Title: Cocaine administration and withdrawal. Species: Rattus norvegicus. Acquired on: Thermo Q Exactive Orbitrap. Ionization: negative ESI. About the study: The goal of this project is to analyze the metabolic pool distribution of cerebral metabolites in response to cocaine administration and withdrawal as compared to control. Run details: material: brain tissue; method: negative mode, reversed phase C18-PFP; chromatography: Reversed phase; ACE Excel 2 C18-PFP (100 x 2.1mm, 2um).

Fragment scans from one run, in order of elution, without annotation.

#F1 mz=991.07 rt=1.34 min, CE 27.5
{340.96 ... 37; 341.97 ... 26; 383.12 ... 24; 442.93 ... 19; 485.11 ... 70; 486.31 ... 50; 502.98 ... 199; 504.12 ... 178; 545.21 ... 107; 546.35 ... 102; 574.87 ... 67; 576.01 ... 58; 587.19 ... 51; 588.12 ... 22; 604.52 ... 29; 605.28 ... 197; 605.99 ... 179; 647.04 ... 33; 648.18 ... 73; 664.96 ... 587; 666.02 ... 1000; 707.21 ... 77; 708.17 ... 123; 749.03 ... 176; 750.03 ... 366; 766.90 ... 78; 767.99 ... 188; 827.28 ... 585; 828.09 ... 971; 870.31 ... 105; 911.50 ... 165; 912.18 ... 493; 929.30 ... 35; 930.09 ... 177; 971.19 ... 19; 972.10 ... 143}

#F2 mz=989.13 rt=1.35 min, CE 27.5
{341.03 ... 44; 383.24 ... 23; 485.16 ... 70; 502.96 ... 262; 545.23 ... 169; 574.69 ... 61; 587.06 ... 26; 604.45 ... 55; 605.08 ... 283; 646.41 ... 21; 647.08 ... 45; 664.46 ... 59; 665.13 ... 907; 707.25 ... 158; 748.95 ... 281; 766.94 ... 204; 791.02 ... 11; 809.13 ... 16; 810.31 ... 19; 827.03 ... 1000; 869.22 ... 55; 911.07 ... 438; 929.07 ... 96; 953.26 ... 28; 971.18 ... 163}

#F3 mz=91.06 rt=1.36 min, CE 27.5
{58.97 ... 55; 70.91 ... 94; 88.95 ... 54; 90.92 ... 1000}

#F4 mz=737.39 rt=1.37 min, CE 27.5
{462.11 ... 20; 499.08 ... 12; 536.22 ... 10; 545.39 ... 18; 575.15 ... 132; 578.98 ... 11; 596.31 ... 304; 605.06 ... 12; 607.12 ... 11; 609.27 ... 19; 617.46 ... 87; 618.23 ... 15; 626.25 ... 160; 656.05 ... 1000; 656.70 ... 144; 657.38 ... 42; 662.52 ... 13; 665.03 ... 65; 677.22 ... 710; 677.93 ... 14; 693.14 ... 13; 698.22 ... 857; 698.88 ... 28; 706.41 ... 66; 707.25 ... 612; 719.86 ... 68}

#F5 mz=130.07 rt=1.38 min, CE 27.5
{101.12 ... 1; 112.14 ... 1; 130.20 ... 1000}

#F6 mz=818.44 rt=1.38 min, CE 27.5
{485.20 ... 44; 539.09 ... 13; 545.19 ... 11; 617.25 ... 40; 626.15 ... 57; 656.17 ... 327; 677.24 ... 356; 698.13 ... 165; 698.78 ... 11; 707.09 ... 266; 729.07 ... 13; 737.13 ... 1000; 738.26 ... 14; 758.33 ... 922; 773.29 ... 10; 779.27 ... 816; 788.09 ... 655; 788.79 ... 11; 794.22 ... 22; 800.15 ... 19}

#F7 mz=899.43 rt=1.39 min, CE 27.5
{485.26 ... 38; 503.49 ... 10; 619.09 ... 10; 638.23 ... 10; 647.21 ... 33; 656.56 ... 13; 665.35 ... 28; 698.38 ... 129; 707.29 ... 64; 719.52 ... 11; 737.22 ... 374; 739.43 ... 15; 758.22 ... 209; 758.91 ... 75; 779.14 ... 302; 779.85 ... 42; 787.56 ... 18; 788.20 ... 138; 809.10 ... 19; 818.31 ... 1000; 819.45 ... 36; 827.14 ... 60; 833.05 ... 18; 839.28 ... 726; 839.97 ... 129; 860.22 ... 947; 869.22 ... 433; 869.90 ... 81; 879.18 ... 12; 881.54 ... 15}

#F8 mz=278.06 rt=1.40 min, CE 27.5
{101.04 ... 65; 116.02 ... 118; 158.04 ... 53; 160.42 ... 13; 161.05 ... 89; 187.96 ... 1000; 200.07 ... 36; 206.05 ... 10; 218.08 ... 139; 230.06 ... 450; 259.98 ... 112}

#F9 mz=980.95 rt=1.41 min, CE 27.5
{485.06 ... 28; 647.14 ... 38; 648.16 ... 34; 664.46 ... 18; 707.35 ... 18; 719.05 ... 11; 728.39 ... 47; 737.52 ... 16; 767.14 ... 12; 779.46 ... 133; 788.50 ... 22; 789.19 ... 17; 809.12 ... 34; 810.02 ... 25; 818.55 ... 412; 819.47 ... 29; 827.13 ... 51; 827.97 ... 13; 839.23 ... 83; 839.92 ... 152; 859.87 ... 13; 860.50 ... 291; 861.65 ... 19; 869.45 ... 195; 898.67 ... 32; 899.47 ... 1000; 900.15 ... 12; 901.04 ... 14; 920.60 ... 546; 921.20 ... 21; 925.27 ... 15; 936.28 ... 13; 941.60 ... 756; 942.33 ... 12; 950.57 ... 296; 962.88 ... 29}

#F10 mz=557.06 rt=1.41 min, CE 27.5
{187.97 ... 142; 199.94 ... 15; 217.94 ... 15; 230.05 ... 48; 259.92 ... 17; 277.57 ... 114; 278.19 ... 1000}

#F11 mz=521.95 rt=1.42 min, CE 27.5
{188.07 ... 130; 200.04 ... 11; 217.97 ... 14; 230.13 ... 35; 278.00 ... 1000}

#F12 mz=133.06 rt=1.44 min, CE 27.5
{132.98 ... 1000}

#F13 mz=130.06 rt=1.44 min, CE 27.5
{129.98 ... 1000}

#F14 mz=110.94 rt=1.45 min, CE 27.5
{110.98 ... 1000}

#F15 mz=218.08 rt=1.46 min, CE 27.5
{88.04 ... 1000; 146.01 ... 80}

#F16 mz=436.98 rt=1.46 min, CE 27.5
{218.18 ... 1000}

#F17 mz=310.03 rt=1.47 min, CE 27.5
{101.03 ... 14; 148.04 ... 133; 148.91 ... 11; 160.92 ... 14; 190.01 ... 13; 220.01 ... 1000; 231.98 ... 19; 249.21 ... 10; 250.09 ... 68; 262.02 ... 685; 265.01 ... 11; 274.06 ... 22; 289.69 ... 87; 292.00 ... 45; 292.98 ... 10}

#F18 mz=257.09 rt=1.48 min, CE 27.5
{124.99 ... 1000}

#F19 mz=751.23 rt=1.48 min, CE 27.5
{278.51 ... 84; 282.91 ... 264; 295.98 ... 118; 346.17 ... 230; 352.94 ... 291; 436.90 ... 133; 454.14 ... 310; 492.24 ... 883; 504.81 ... 141; 517.16 ... 376; 527.97 ... 133; 531.29 ... 230; 545.85 ... 461; 576.26 ... 173; 585.02 ... 207; 594.99 ... 343; 596.20 ... 223; 619.53 ... 352; 620.32 ... 373; 641.61 ... 99; 649.19 ... 78; 651.37 ... 198; 653.29 ... 290; 656.32 ... 101; 663.29 ... 291; 664.41 ... 954; 665.08 ... 110; 670.90 ... 284; 679.50 ... 176; 705.83 ... 178; 708.02 ... 456; 709.40 ... 83; 719.39 ... 111; 730.22 ... 130; 732.17 ... 699; 734.09 ... 1000}

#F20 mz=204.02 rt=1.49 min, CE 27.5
{159.98 ... 1000; 160.95 ... 60}

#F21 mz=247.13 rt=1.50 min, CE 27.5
{117.95 ... 1000; 127.92 ... 511; 228.09 ... 11}

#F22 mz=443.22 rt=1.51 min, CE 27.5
{270.10 ... 11; 272.23 ... 14; 282.12 ... 63; 283.19 ... 16; 284.16 ... 33; 296.23 ... 10; 314.27 ... 46; 315.22 ... 11; 326.12 ... 731; 327.11 ... 132; 339.20 ... 101; 340.19 ... 80; 341.06 ... 12; 355.23 ... 141; 356.35 ... 37; 357.22 ... 215; 358.27 ... 49; 381.17 ... 449; 382.14 ... 103; 383.15 ... 68; 384.15 ... 19; 397.11 ... 13; 399.16 ... 625; 400.15 ... 135; 401.19 ... 1000; 402.19 ... 228; 425.06 ... 267; 426.07 ... 51}

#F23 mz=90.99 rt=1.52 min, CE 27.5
{58.90 ... 56; 70.99 ... 88; 88.91 ... 66; 91.00 ... 1000}

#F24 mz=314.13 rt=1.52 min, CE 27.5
{152.13 ... 1000}

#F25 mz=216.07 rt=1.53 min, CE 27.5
{79.88 ... 162; 80.93 ... 136; 95.93 ... 28; 135.97 ... 1000; 137.05 ... 77; 171.06 ... 15; 185.94 ... 14; 197.07 ... 15; 215.96 ... 140}

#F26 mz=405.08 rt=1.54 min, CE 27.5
{141.23 ... 97; 146.89 ... 97; 148.53 ... 112; 168.00 ... 186; 183.10 ... 203; 224.88 ... 750; 234.15 ... 215; 242.07 ... 110; 243.17 ... 358; 254.08 ... 110; 257.14 ... 213; 275.21 ... 86; 284.34 ... 87; 286.42 ... 85; 288.23 ... 162; 290.12 ... 168; 293.01 ... 232; 295.13 ... 355; 312.03 ... 270; 318.04 ... 514; 333.30 ... 118; 334.29 ... 106; 336.00 ... 339; 342.99 ... 802; 349.53 ... 97; 351.16 ... 178; 360.11 ... 893; 361.04 ... 515; 362.13 ... 403; 369.33 ... 104; 385.98 ... 1000; 387.41 ... 146; 388.39 ... 168; 389.64 ... 105; 395.52 ... 380; 396.16 ... 131}

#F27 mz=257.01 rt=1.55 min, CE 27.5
{152.05 ... 53; 166.95 ... 1000; 168.09 ... 56; 197.13 ... 11; 209.04 ... 48; 242.13 ... 22}

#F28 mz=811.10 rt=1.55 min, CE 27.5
{405.22 ... 1000}

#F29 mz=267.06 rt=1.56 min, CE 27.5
{134.96 ... 1000}

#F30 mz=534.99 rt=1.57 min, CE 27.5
{267.20 ... 1000}

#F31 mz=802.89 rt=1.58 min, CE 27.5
{266.98 ... 591; 534.91 ... 1000}

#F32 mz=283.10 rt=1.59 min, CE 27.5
{150.93 ... 1000; 151.95 ... 51}

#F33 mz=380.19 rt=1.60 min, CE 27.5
{118.88 ... 11; 146.01 ... 42; 179.02 ... 17; 200.05 ... 22; 218.25 ... 11; 263.08 ... 65; 290.17 ... 29; 308.12 ... 1000; 309.11 ... 144; 362.14 ... 232; 363.13 ... 37}

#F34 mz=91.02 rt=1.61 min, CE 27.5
{59.03 ... 60; 70.94 ... 73; 88.93 ... 62; 90.92 ... 1000}

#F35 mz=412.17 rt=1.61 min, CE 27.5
{127.96 ... 74; 134.95 ... 312; 283.03 ... 1000; 284.11 ... 25}

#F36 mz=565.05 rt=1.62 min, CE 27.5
{282.11 ... 1000}

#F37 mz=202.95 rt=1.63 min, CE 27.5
{80.97 ... 13; 96.94 ... 46; 105.04 ... 11; 120.95 ... 44; 123.01 ... 482; 123.99 ... 38; 172.97 ... 1000; 173.98 ... 60; 203.06 ... 81}

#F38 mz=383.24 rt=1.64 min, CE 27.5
{221.01 ... 1000; 222.14 ... 89; 302.06 ... 38; 364.05 ... 17; 366.15 ... 18}

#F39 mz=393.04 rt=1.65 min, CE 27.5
{184.08 ... 130; 264.14 ... 27; 277.19 ... 15; 313.06 ... 1000; 314.08 ... 97; 332.86 ... 11; 345.13 ... 17; 349.02 ... 32; 350.14 ... 21; 374.10 ... 42; 374.99 ... 24; 383.80 ... 13}

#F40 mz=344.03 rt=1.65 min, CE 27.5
{150.98 ... 30; 189.97 ... 308; 206.02 ... 11; 233.91 ... 56; 257.96 ... 39; 282.09 ... 159; 285.17 ... 66; 300.04 ... 1000; 302.14 ... 117; 303.07 ... 14; 325.15 ... 12; 326.11 ... 52}
